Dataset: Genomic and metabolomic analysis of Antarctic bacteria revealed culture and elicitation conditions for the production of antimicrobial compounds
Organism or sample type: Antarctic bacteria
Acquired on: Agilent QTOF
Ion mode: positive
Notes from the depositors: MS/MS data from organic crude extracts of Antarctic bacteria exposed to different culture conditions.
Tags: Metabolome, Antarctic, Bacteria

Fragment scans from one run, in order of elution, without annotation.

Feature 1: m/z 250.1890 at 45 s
51.0073: 715
53.0233: 409
56.0411: 117
65.0191: 625
67.0384: 161
68.0287: 371
70.0446: 1000
71.0483: 339
77.0167: 619
80.0269: 478
82.0374: 196
84.0575: 132
91.0278: 244
94.0411: 425
103.0266: 118
104.0183: 134
105.0152: 255
120.0445: 162

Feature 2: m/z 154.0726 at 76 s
51.0082: 324
52.0168: 554
67.0218: 187
70.0441: 1000
73.9922: 68
75.0008: 49
77.0171: 409

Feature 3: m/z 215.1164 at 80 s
51.0087: 154
52.0122: 138
55.0049: 91
55.0133: 96
65.0194: 148
68.0306: 702
69.0326: 147
77.0170: 1000
78.0225: 76
82.0427: 127
86.9846: 116
91.0299: 243
101.0128: 109
115.0230: 147
117.0264: 127
118.0347: 81
126.0163: 177
141.0181: 87

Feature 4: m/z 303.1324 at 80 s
51.0198: 62
65.0315: 94
68.0415: 1000
69.0499: 45
70.0551: 36
77.0302: 193
79.0354: 40
79.0471: 57
80.0385: 56
91.0442: 439
102.0324: 57
103.0414: 509
104.0438: 74
118.0498: 47
120.0655: 106
128.0467: 73
129.0534: 42
151.0285: 46

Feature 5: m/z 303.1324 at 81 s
53.0339: 93
54.0309: 56
63.0113: 52
65.0285: 152
68.0410: 1000
69.0450: 85
77.0285: 212
80.0376: 189
84.0179: 64
91.0414: 206
93.0447: 47
103.0393: 490
115.0240: 75
117.0454: 88
118.0472: 66
120.0643: 76
153.0560: 88
155.0473: 48

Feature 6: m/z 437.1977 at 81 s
58.9885: 324
72.9864: 568
73.9850: 361
88.0114: 1000
89.0137: 327
91.0444: 287
96.0633: 233
162.0419: 188
173.9936: 93
194.0455: 267
203.9697: 320
210.0701: 435
211.0685: 163
223.0618: 143

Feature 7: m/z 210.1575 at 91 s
51.0185: 318
53.0320: 290
54.0274: 541
55.0115: 304
55.0475: 209
56.0452: 663
56.9362: 207
68.0393: 1000
70.0582: 396
77.0298: 402
80.0502: 329
116.0387: 226
128.0430: 217
138.0310: 267
151.0367: 384
152.0405: 276
168.0533: 546
180.0584: 216

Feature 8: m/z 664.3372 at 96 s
151.0816: 430
157.0915: 749
208.1026: 518
220.0985: 956
262.1432: 997
266.1111: 562
291.1420: 733
304.1657: 459
333.1818: 1000
361.1779: 506
409.2180: 712
411.2300: 435
432.2463: 599
466.2368: 518
482.2584: 717
502.2250: 667
530.2229: 973
565.3115: 497

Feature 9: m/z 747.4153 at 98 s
69.0708: 520
84.0824: 925
222.0953: 445
240.0861: 577
265.0666: 951
323.1812: 524
349.1664: 441
394.2171: 443
405.1837: 832
405.2183: 440
418.1801: 572
420.1835: 446
546.3448: 444
549.2749: 773
560.2657: 471
575.3032: 451
605.3004: 499
747.4164: 1000

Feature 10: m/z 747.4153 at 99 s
123.0835: 452
165.0984: 599
225.0758: 703
299.1601: 517
318.1716: 445
324.1109: 442
353.1971: 365
355.2185: 396
369.2604: 474
405.1916: 1000
420.1938: 560
421.1993: 381
448.2853: 387
549.2889: 582
574.3010: 441
575.2859: 417
605.3002: 558
747.4099: 916

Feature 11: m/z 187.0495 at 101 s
50.0149: 121
51.0222: 1000
52.0162: 186
52.0273: 93
52.9997: 139
53.0381: 222
55.0329: 121
62.0137: 250
63.0243: 138
64.0328: 57
66.0425: 191
76.0152: 46
76.0268: 41
77.0384: 293
78.0452: 44
92.0513: 48
102.0365: 96
137.0333: 46

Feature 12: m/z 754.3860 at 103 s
69.0693: 626
84.0801: 848
86.0981: 581
96.0788: 471
124.9885: 467
153.0095: 473
154.9953: 783
181.0028: 508
182.0225: 1000
195.0201: 588
197.0371: 856
199.0504: 664
210.0614: 486
225.0319: 610
226.0835: 545
238.0381: 471
239.0433: 649
256.0755: 485

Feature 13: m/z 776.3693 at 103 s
122.0575: 772
123.0557: 891
147.0557: 662
162.0872: 847
179.0008: 913
206.9771: 584
219.1039: 835
231.0171: 659
233.0327: 1000
235.1001: 643
249.0478: 748
264.0223: 921
279.0336: 730
303.0410: 874
304.1556: 604
317.0632: 836
317.1166: 582
346.0718: 623

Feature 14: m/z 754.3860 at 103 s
69.0714: 522
84.0780: 698
115.9739: 468
127.9807: 1000
168.0057: 641
169.0166: 704
182.0228: 726
196.0374: 532
198.0400: 451
208.0340: 483
211.0493: 555
221.0339: 654
226.0369: 458
226.0857: 502
227.0442: 610
239.0386: 397
280.1340: 431
297.1545: 442

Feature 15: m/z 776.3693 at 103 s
109.0478: 627
112.9231: 462
124.9898: 733
163.0823: 498
165.0962: 548
180.9742: 565
184.0065: 623
203.0751: 604
203.9892: 529
211.0499: 639
235.0657: 467
249.1180: 1000
278.1417: 695
289.1138: 664
306.1055: 777
337.0343: 704
401.1558: 765
417.1419: 606

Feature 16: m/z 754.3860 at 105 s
69.0697: 809
84.0805: 827
96.0855: 521
127.9760: 677
168.0056: 590
181.0101: 481
182.0258: 617
183.0307: 563
197.0343: 1000
199.0459: 680
209.0411: 501
210.0513: 634
221.0463: 461
235.0517: 518
237.0811: 449
254.0429: 471
267.0754: 536
279.1253: 441

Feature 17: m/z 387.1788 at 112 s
77.0298: 381
79.0451: 359
91.0437: 63
103.0414: 162
105.0579: 1000
106.0597: 92

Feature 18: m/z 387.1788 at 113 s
77.0293: 437
79.0446: 445
91.0420: 77
103.0426: 225
105.0579: 1000
106.0617: 93

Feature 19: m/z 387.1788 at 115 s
51.0185: 44
65.0291: 40
77.0299: 464
79.0450: 418
91.0434: 84
93.0600: 33
103.0420: 195
105.0580: 1000
106.0604: 93

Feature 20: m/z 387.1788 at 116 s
51.0171: 31
53.0323: 34
77.0296: 422
78.0334: 53
79.0447: 384
91.0437: 117
93.0594: 35
103.0414: 204
105.0577: 1000
106.0608: 98

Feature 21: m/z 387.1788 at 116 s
77.0293: 502
79.0448: 303
91.0431: 105
93.0592: 52
103.0415: 200
104.0451: 33
105.0578: 1000
106.0606: 76

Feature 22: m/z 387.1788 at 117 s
51.0168: 39
77.0303: 376
78.0315: 65
79.0454: 457
91.0434: 98
93.0589: 52
103.0422: 147
104.0460: 34
105.0584: 1000
106.0594: 80

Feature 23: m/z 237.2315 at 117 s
54.0280: 146
55.0471: 380
56.0432: 339
65.0307: 380
67.0334: 1000
68.0421: 745
80.0409: 554
81.0496: 121
82.0571: 604
94.0397: 96
107.0469: 213
108.0551: 400
109.0660: 191
121.0634: 263
122.0688: 259
123.0777: 481
135.0759: 177
137.0897: 392

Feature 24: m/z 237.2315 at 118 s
54.0266: 254
55.0461: 743
56.0425: 640
67.0335: 1000
68.0405: 992
80.0393: 597
81.0339: 194
81.0497: 198
82.0547: 735
107.0471: 411
108.0561: 413
109.0601: 446
121.0589: 468
122.0674: 594
123.0764: 672
135.0760: 270
136.0837: 193
137.0898: 787

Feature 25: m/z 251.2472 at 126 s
54.0265: 319
55.0472: 835
56.0430: 495
65.0293: 240
67.0329: 824
68.0408: 977
79.0085: 224
80.0387: 394
82.0559: 1000
95.0480: 189
107.0475: 225
108.0543: 278
109.0638: 388
121.0622: 240
122.0695: 466
123.0758: 829
136.0795: 214
137.0921: 570

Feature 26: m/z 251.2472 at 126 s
54.0297: 237
55.0485: 830
56.0435: 506
65.0301: 344
67.0337: 771
68.0437: 962
80.0403: 258
81.0474: 345
82.0561: 1000
107.0492: 212
108.0567: 512
109.0634: 271
122.0697: 491
123.0785: 969
124.0785: 360
135.0734: 203
137.0948: 750
153.0458: 205

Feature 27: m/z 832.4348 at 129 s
71.0830: 677
178.0123: 517
221.1225: 592
247.1033: 519
248.0278: 542
249.0307: 766
249.1175: 1000
261.0215: 552
261.1166: 847
264.0253: 719
277.0154: 697
304.0366: 644
305.0538: 731
317.0525: 532
388.1205: 562
457.2008: 620
473.1965: 658
475.2121: 656

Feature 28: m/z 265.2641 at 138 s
55.0479: 481
57.0622: 147
65.0345: 163
67.0341: 269
68.0418: 792
69.0479: 133
79.0447: 127
80.0396: 233
81.0463: 312
82.0547: 669
109.0624: 171
121.0604: 244
122.0720: 353
123.0779: 1000
136.0820: 164
137.0908: 632
139.1047: 166
151.1121: 167

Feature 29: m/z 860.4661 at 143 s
175.0810: 515
177.0968: 652
203.0776: 373
205.0922: 431
219.1074: 636
221.0069: 377
231.0048: 413
234.0026: 381
246.0014: 392
259.1034: 427
289.0681: 406
289.1195: 486
303.0362: 1000
334.2009: 408
334.2199: 372
429.2994: 472
431.3145: 495
501.2262: 389

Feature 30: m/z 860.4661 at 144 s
136.0719: 855
162.0869: 721
235.0494: 754
249.1136: 657
262.0348: 550
276.0526: 854
277.0189: 525
289.1087: 578
291.0630: 547
292.0238: 531
292.1611: 534
303.0382: 1000
305.0439: 537
318.1669: 732
347.1986: 625
364.1210: 616
462.1469: 522
501.2347: 625

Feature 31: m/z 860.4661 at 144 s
121.0731: 446
122.0567: 527
162.0885: 801
203.0760: 1000
209.1222: 464
222.1241: 470
235.0465: 498
261.1137: 810
263.0369: 457
264.0304: 526
289.1139: 822
303.0293: 553
305.0492: 549
319.0454: 541
334.2137: 617
389.1157: 594
501.2343: 693
503.2466: 715

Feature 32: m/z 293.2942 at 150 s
54.0423: 161
55.0636: 143
56.0585: 56
67.0519: 139
67.0638: 93
68.0614: 297
69.0682: 85
79.0692: 53
80.0631: 80
82.0800: 214
109.0938: 133
121.0934: 56
123.1122: 517
124.1171: 76
136.1214: 128
137.1300: 1000
138.1328: 106
151.1476: 316

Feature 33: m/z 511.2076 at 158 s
57.0638: 1000
58.0654: 129
73.0187: 307
81.0615: 32
83.0477: 295
88.0647: 660
89.0669: 255
95.0753: 191
105.0595: 56
107.0751: 104
133.0366: 170
256.1400: 133
268.1470: 164
269.2146: 192
283.1917: 174

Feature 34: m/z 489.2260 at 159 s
77.0293: 123
79.0435: 168
91.0426: 77
93.0574: 34
103.0415: 87
105.0578: 1000
106.0603: 109
119.0353: 32

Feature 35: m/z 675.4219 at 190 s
55.0513: 1000
69.0326: 189
83.0498: 226
85.0286: 566
93.0723: 41
107.0834: 331
110.1014: 295
119.0835: 867
130.0537: 300
133.0972: 312
135.0812: 328
313.2740: 209
